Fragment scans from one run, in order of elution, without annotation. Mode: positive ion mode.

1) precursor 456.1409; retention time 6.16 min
strong (>30%): 456.140 279.135 370.104 283.217 133.083
medium (5-30%): 89.058 270.249 297.340
weak (<5%): 152.115 137.093

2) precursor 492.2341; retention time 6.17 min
strong (>30%): 492.233
medium (5-30%): 449.907 475.218 474.271 424.825 337.185 278.148

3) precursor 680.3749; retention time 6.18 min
strong (>30%): 680.377
medium (5-30%): 342.165 615.834
weak (<5%): 283.180

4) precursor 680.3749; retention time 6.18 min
strong (>30%): 680.369 218.097 536.296 273.127
medium (5-30%): 251.147 662.369 393.830 398.165 499.217
weak (<5%): 586.483 125.062

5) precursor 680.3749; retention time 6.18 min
strong (>30%): 274.136 89.058 300.833 196.131 234.148 213.111
medium (5-30%): 325.146 310.141 609.383

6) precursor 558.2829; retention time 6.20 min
strong (>30%): 558.279
medium (5-30%): 169.124 85.068 178.207
weak (<5%): 482.228 528.398 452.128 485.002 471.320

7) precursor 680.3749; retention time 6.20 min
strong (>30%): 680.378
medium (5-30%): 389.243 478.823 133.086 539.309 525.287 599.625
weak (<5%): 485.305

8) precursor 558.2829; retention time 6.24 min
strong (>30%): 558.279 74.060
medium (5-30%): 185.114 444.198 175.131 207.136 267.108 499.248
weak (<5%): 373.241 529.357

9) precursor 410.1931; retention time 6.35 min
strong (>30%): 410.192
medium (5-30%): 297.187 318.876 183.055 348.183 210.074 342.885 260.120 281.119
weak (<5%): 72.079

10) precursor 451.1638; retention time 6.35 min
strong (>30%): 451.165 395.102 387.196 83.047 389.190 332.136 437.225
medium (5-30%): 379.100 388.197 339.036 396.098 64.979 333.136 305.175 276.067 433.151 316.882

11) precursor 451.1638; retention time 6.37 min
strong (>30%): 175.014 165.030 95.084 181.026 117.008 339.074 102.061
medium (5-30%): 242.035 317.176 135.019 389.195 148.021 147.020 101.056 314.212 183.028 112.099 240.141

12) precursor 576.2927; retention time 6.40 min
strong (>30%): 576.290
medium (5-30%): 339.208 473.273 530.941 556.168 440.171 559.262
weak (<5%): 558.654 321.243

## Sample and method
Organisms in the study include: Tolypocladium inflatum, Tolypocladium geodes, Tolypocladium cylindrosporum, Tolypocladium tundrense
Instrument: 6545 Q-TOF LC/MS
Preparation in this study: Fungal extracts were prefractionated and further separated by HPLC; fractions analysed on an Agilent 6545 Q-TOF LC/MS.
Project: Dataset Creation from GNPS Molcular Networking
